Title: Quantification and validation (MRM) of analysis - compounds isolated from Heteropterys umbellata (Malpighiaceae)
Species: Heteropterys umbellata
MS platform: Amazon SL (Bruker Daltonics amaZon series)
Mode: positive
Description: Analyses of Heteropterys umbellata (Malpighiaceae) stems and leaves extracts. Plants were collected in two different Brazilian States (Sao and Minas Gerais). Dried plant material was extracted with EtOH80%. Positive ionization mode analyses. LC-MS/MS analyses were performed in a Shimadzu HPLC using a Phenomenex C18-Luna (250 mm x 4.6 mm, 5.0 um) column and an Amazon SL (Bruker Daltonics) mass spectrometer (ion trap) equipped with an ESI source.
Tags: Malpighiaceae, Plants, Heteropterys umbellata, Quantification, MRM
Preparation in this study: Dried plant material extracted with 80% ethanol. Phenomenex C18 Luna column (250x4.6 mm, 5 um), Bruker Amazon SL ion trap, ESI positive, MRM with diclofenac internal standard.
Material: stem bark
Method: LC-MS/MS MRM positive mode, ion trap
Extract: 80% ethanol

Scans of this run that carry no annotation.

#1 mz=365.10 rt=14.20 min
365.07 5
362.96 100

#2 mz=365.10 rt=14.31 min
365.07 13
364.08 100

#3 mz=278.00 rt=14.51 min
278.21 16
278.00 100
276.05 33

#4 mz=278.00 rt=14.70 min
278.28 1
277.93 65
277.30 14
277.08 100

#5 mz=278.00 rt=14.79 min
278.28 2
277.92 100
275.84 11

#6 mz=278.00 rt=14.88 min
277.95 100
276.12 19
275.84 15

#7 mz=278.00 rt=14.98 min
278.15 24
277.97 100
276.12 19

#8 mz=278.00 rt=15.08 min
278.09 100
276.03 27

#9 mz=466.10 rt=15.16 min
466.38 18
465.92 6
464.13 100

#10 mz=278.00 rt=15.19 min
278.10 44
277.95 100
276.40 22
276.03 46

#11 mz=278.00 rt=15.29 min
277.94 100
276.40 8

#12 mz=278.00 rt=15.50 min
278.18 23
277.99 64
277.19 17
276.98 100
